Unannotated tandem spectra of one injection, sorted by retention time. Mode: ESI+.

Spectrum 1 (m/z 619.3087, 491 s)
499.3566 69
500.3674 49
539.3546 31
617.4256 29
619.3097 999

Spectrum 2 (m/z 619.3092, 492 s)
142.9369 17
499.3610 95
500.3489 23
539.3508 17
617.3757 23
619.3088 999

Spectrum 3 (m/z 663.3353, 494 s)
133.0887 10
309.2756 12
543.3844 52
544.3753 11
561.3947 18
562.4000 12
563.4003 11
583.3753 10
663.3358 999

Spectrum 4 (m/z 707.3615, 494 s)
587.4106 65
605.4268 41
606.4309 37
707.3604 999

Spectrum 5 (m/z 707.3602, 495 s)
587.4048 33
588.4179 23
605.4142 52
607.4208 31
704.4048 25
707.3600 999

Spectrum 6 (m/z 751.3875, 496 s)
649.4484 48
650.4510 55
651.4656 61
751.3906 999

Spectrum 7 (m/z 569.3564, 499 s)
227.1993 999
228.2041 135
309.2758 155
310.2873 44
569.3593 440

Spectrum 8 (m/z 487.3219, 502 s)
310.3086 52
383.1536 38
401.1581 33
419.1770 38
485.2879 40
485.7813 43
487.3229 999

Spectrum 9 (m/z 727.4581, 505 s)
727.4584 999

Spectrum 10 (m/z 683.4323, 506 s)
133.0826 24
683.4324 999

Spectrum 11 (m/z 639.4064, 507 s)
553.3044 33
639.4067 999

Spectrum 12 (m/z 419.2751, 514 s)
155.0615 38
293.1298 75
297.2783 105
298.2767 39
419.2762 999

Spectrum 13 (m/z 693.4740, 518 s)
692.3221 7
693.2847 6
693.4741 999

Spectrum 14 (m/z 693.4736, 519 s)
693.4731 999

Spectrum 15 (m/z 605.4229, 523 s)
605.4232 999

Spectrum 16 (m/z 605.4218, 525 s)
605.4224 999

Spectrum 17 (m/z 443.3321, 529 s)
135.0438 58
309.2777 135
310.2774 62
385.2902 65
441.3235 79
443.3331 999

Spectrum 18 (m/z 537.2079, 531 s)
133.0862 62
134.0898 19
166.0843 18
177.1161 17
277.0695 23
283.2637 17
315.1214 20
333.1300 317
333.1829 20
334.1312 48
335.1387 19
340.3192 48
481.1481 126
482.1486 38
537.2082 999

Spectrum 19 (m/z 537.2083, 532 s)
129.0519 29
133.0871 41
144.0786 28
166.0892 59
177.1127 39
221.1332 22
277.0623 25
289.1581 21
315.1180 58
333.1288 314
333.1854 23
334.1317 82
340.3156 67
481.1383 69
482.1430 62
537.2075 999

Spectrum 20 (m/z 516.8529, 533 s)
133.0859 752
144.0760 729
149.0219 999
177.1121 854
187.1297 504
188.1017 385
283.2613 617
333.1880 655
375.2112 363
377.2158 710
457.3195 382

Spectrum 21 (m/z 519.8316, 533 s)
133.0833 153
144.0772 74
160.9761 84
162.9889 165
166.0914 130
177.1125 156
221.1383 82
359.2062 154
361.1979 92
375.2135 120
377.2155 72
517.3713 496
519.8326 999

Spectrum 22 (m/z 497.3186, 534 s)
144.0743 88
166.0439 34
166.0939 31
177.1149 89
188.1013 45
221.1354 34
289.1655 44
333.1852 50
377.2159 47
419.2268 37
427.2145 47
494.8012 38
497.3180 999

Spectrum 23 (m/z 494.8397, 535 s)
133.0867 953
134.0903 289
144.0763 667
166.0878 495
177.1098 975
188.1019 427
221.1410 585
333.1861 983
377.2087 999
419.2339 392
421.2320 444
427.2078 743

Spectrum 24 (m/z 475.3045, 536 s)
133.0836 119
144.0750 47
166.0866 113
177.1113 70
289.1624 48
311.2958 51
333.1866 148
377.2136 93
391.1964 45
473.3403 204
475.3040 999

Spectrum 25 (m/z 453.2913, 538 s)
177.1099 149
419.2238 101
453.2905 999

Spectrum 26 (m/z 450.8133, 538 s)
133.0862 798
177.1116 999
289.1553 638
333.1897 511
369.2963 652
370.2905 539
377.2089 703
437.2428 741

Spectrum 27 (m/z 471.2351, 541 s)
142.9376 208
391.2789 66
471.2328 999

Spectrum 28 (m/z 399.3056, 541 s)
311.3106 61
399.3067 999

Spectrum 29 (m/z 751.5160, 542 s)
751.5170 999

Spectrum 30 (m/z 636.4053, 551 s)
133.0845 48
144.0751 32
166.0906 32
177.1132 51
221.1369 49
289.1569 40
333.1845 56
375.2029 23
377.2211 21
457.3413 28
501.3632 21
634.4083 23
636.4038 999

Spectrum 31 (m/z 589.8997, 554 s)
133.0856 831
144.0759 642
166.0891 463
177.1119 999
188.1013 301
221.1375 332
232.1302 196
289.1605 204
333.1876 741
375.1951 194
377.2131 352
421.2428 290
463.2521 254
569.3102 192
587.4113 300

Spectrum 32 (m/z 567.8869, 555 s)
133.0862 999
134.0882 120
144.0772 712
166.0887 209
177.1123 310
178.1168 198
188.1004 361
221.1381 227
289.1638 123
305.1526 130
331.1653 172
333.1855 335
377.2135 706
413.2882 125
419.2171 161
421.2388 126
427.3091 151
463.2517 125

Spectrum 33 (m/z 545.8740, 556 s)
102.0679 153
122.0625 150
133.0860 999
144.0756 674
161.1171 114
166.0898 411
177.1119 601
178.1155 97
188.1039 221
221.1397 267
333.1883 365
334.1911 157
377.2112 291
399.2662 108
419.2219 97
421.2361 110
471.3206 133
525.2857 135

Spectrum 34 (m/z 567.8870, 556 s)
133.0843 999
144.0749 731
166.0915 325
177.1099 996
289.1543 290
333.1850 363
371.2221 352
377.2114 411
413.2852 284

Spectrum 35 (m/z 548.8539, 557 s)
133.0846 54
134.0900 24
144.0768 57
166.0895 73
177.1139 58
178.1110 29
188.1044 22
289.1616 22
333.1898 44
413.2832 24
419.2238 20
421.2421 21
545.8432 30
548.8531 999

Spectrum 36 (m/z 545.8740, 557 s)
133.0854 800
144.0790 420
166.0878 387
177.1105 999
178.1131 213
188.0986 508
289.1602 262
331.1729 220
333.1844 506
334.1908 209
375.1947 260
377.2094 382
413.2804 204
419.2180 289
421.2447 218
504.3317 188
525.2981 237

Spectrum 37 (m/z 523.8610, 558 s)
124.0793 302
133.0858 999
144.0760 588
166.0886 599
177.1109 953
178.1139 201
188.1041 450
210.1125 306
221.1371 412
287.1440 264
289.1589 353
331.1745 194
333.1861 464
377.2120 641
413.2876 188
419.2295 257
421.2391 186
422.2378 263

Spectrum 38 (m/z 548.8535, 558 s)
133.0856 150
144.0752 76
166.0889 125
177.1115 123
548.8515 999

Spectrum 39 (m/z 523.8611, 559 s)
102.0680 139
131.0652 153
133.0858 999
144.0774 672
166.0887 370
177.1109 438
188.1012 173
221.1382 176
239.1476 133
289.1580 158
333.1873 415
375.2018 143
377.2137 195
413.2872 222

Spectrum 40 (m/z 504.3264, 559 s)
133.0855 51
144.0753 47
166.0893 17
177.1106 57
221.1356 26
289.1595 21
333.1859 22
334.1936 13
375.1932 13
377.2135 28
413.2890 13
419.2230 13
421.2466 19
463.2555 13
481.2587 26
501.3151 23
501.8165 22
504.3259 999

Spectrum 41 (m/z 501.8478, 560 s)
102.0683 263
133.0856 999
134.0879 171
144.0764 614
166.0874 328
177.1102 833
188.1013 150
221.1365 334
265.1679 180
289.1590 319
333.1888 767
334.1844 157
377.2117 544
378.2124 162
419.2189 166
421.2414 179
479.3085 153
481.2606 398

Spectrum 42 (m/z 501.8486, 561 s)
131.0698 129
133.0848 999
144.0761 678
166.0902 259
177.1113 470
210.1172 145
221.1347 182
265.1613 140
287.1498 162
289.1617 145
333.1859 442
377.2097 378
378.2164 167
385.2654 129
421.2405 182
457.3059 125
481.2598 326
482.2668 126

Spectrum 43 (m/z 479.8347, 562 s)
133.0858 999
144.0759 456
166.0889 439
177.1118 951
188.0997 140
199.0942 147
221.1395 233
233.0682 201
289.1582 526
331.1657 154
333.1874 421
334.1893 160
375.2030 273
377.2142 521
413.2836 201
419.2242 179
421.2368 192
437.2374 242

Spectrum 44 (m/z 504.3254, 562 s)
133.0862 56
177.1119 48
333.1814 71
377.2126 76
504.3235 999

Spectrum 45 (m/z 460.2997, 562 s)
124.0816 27
133.0851 36
144.0755 30
166.0862 32
177.1114 48
324.3183 31
333.1873 27
375.1940 42
377.2084 32
421.2352 30
437.2372 28
443.2943 24
457.3498 26
457.7878 42
460.2965 999

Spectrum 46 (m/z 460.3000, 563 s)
133.0837 37
144.0751 25
177.1106 51
188.1017 16
277.0925 21
289.1588 18
333.1908 39
334.1892 18
375.1973 18
376.1966 16
377.2185 36
437.2380 16
457.2945 69
458.2935 22
458.7841 16
460.2987 999

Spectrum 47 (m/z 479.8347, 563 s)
133.0856 892
134.0842 347
144.0757 605
166.0899 291
177.1124 410
221.1384 354
305.1606 233
333.1875 999
334.1854 388
375.1940 331
377.2140 562
437.2295 336

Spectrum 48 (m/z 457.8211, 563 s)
133.0854 790
134.0925 542
144.0769 999
166.0915 366
233.0693 451
277.0925 436
287.1487 463
289.1602 823
321.1214 412
333.1864 729
375.1940 566
377.2141 578
419.2278 590
421.2354 618
435.2702 327
437.2343 745

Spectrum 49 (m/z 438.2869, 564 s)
133.0875 111
177.1099 115
435.7729 127
438.2863 999

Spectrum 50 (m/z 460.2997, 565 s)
133.0859 31
177.1105 44
189.0402 29
217.1025 33
333.1895 37
457.2997 46
460.2979 999

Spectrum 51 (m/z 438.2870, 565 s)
177.1162 80
377.2089 69
435.7704 140
438.2855 999

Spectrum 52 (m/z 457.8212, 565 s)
133.0856 695
144.0730 590
289.1545 563
333.1837 999
377.2149 736
435.7884 545

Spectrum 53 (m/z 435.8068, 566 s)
98.9822 751
177.1128 757
393.2157 999
413.2718 704
419.2207 704

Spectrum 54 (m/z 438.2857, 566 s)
133.0840 111
177.1130 141
221.1407 114
277.0946 135
435.7805 155
438.2859 999

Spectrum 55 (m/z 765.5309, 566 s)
765.5328 999

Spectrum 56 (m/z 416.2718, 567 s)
413.7623 873
416.2702 999

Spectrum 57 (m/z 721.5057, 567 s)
721.5042 999

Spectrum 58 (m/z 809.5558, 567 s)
809.5572 999

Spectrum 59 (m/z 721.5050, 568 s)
721.5045 999

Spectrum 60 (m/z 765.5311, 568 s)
765.5312 999

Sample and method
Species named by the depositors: Homo sapiens
Acquired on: maXis
Health: no asthma
Material: child mattress dust
Study: Mattress Dust
Tags: asthma
